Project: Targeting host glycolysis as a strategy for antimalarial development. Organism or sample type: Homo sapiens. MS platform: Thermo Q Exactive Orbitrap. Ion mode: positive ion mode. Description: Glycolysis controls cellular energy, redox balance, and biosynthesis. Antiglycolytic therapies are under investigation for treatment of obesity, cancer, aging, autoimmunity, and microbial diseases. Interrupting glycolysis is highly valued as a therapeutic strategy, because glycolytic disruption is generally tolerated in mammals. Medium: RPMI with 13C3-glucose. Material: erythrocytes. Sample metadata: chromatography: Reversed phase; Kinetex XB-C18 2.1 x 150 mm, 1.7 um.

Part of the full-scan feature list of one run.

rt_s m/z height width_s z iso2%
72 152.022 1.1e6 3 - -
72 113.108 9.6e5 3 - -
72 184.090 8.7e5 4 - -
72 84.082 5.6e5 3 - -
72 191.103 5.0e5 2 - -
72 128.071 3.1e5 7 - -
72 116.071 4.7e7 3 1 -
72 192.159 4.6e6 4 - -
72 70.066 3.4e6 3 - -
72 260.053 2.8e6 3 - -
72 188.128 9.8e5 3 - -
72 214.141 5.7e5 3 - -
73 319.505 8.7e7 2 - -
73 319.304 8.0e7 2 - -
73 249.243 6.8e7 2 2 -
73 319.705 4.7e7 2 - -
73 249.494 4.6e7 2 - -
73 204.123 3.6e7 3 1 -
73 123.055 3.0e7 2 1 -
73 399.129 2.5e7 3 - -
73 398.878 2.3e7 3 2 -
73 285.610 2.0e7 2 3 -
73 319.906 1.6e7 2 - -
73 241.154 1.3e7 2 - -
73 331.989 1.3e7 2 3 -
73 230.096 1.2e7 2 1 -
73 144.102 1.2e7 2 - -
73 72.082 1.1e7 2 - -
73 229.155 8.0e6 2 - -
73 218.139 7.6e6 2 - -
73 266.422 7.5e6 2 - -
73 81.026 6.5e6 2 - -
73 364.345 6.4e6 2 - -
73 266.255 6.3e6 2 - -
73 182.058 6.1e6 2 - -
73 295.942 5.7e6 2 - -
73 375.224 5.0e6 2 - -
73 320.107 4.1e6 2 - -
73 153.139 3.9e6 2 - -
73 531.502 3.8e6 2 - -
73 335.108 3.6e6 2 - -
73 497.479 3.5e6 2 - -
73 334.907 3.4e6 2 - -
73 335.308 3.4e6 2 - -
73 291.678 2.9e6 2 - -
73 364.596 2.7e6 2 - -
73 796.751 2.5e6 2 2 -
73 262.128 2.2e6 2 - -
73 532.171 2.2e6 2 - -
73 102.003 2.1e6 3 - -
73 268.051 2.1e6 2 - -
73 186.106 2.0e6 2 - -
73 186.112 1.6e6 3 - -
73 861.135 1.6e6 2 - -
73 485.123 1.4e6 2 3 -
73 370.175 1.4e6 3 - -
73 134.027 1.2e6 2 - -
73 246.091 1.2e6 2 - -
73 861.386 1.1e6 2 2 -
73 104.053 1.1e6 2 - -
73 189.123 9.1e5 2 - -
73 259.993 8.9e5 5 - -
73 205.119 8.9e5 2 - -
73 461.263 8.6e5 2 - -
73 174.149 8.6e5 2 - -
73 172.133 8.0e5 3 - -
73 843.625 7.6e5 2 - -
73 843.375 7.5e5 2 2 -
73 685.105 7.5e5 2 - -
73 175.108 7.3e5 2 - -
73 289.938 6.5e5 4 - -
73 689.509 6.2e5 4 - -
73 271.656 5.5e5 2 - -
74 79.022 3.0e9 2 - -
74 101.004 2.1e8 4 1 5
74 132.102 1.3e8 3 1 -
74 116.977 4.0e7 4 1 9
74 86.097 3.9e7 3 1 -
74 179.017 1.8e7 4 1 10
74 414.215 1.6e7 5 1 6
74 150.058 1.4e7 2 - -
74 406.128 1.1e7 2 - -
74 405.877 1.0e7 2 2 -
74 136.076 6.0e6 2 - -
74 166.086 5.3e6 5 1 -
74 325.104 3.8e6 2 - -
74 165.055 3.7e6 2 - -
74 133.032 3.4e6 2 - -
74 137.046 3.4e6 2 - -
74 210.116 2.8e6 2 - -
74 299.886 2.7e6 2 - -
74 300.087 2.5e6 2 - -
74 339.318 2.5e6 2 2 -
74 339.569 2.4e6 2 - -
74 324.903 2.4e6 3 - -
74 406.629 2.2e6 2 - -
74 366.346 1.9e6 2 - -
74 325.304 1.7e6 2 - -
74 183.085 1.6e6 3 - -
74 322.503 1.5e6 2 - -
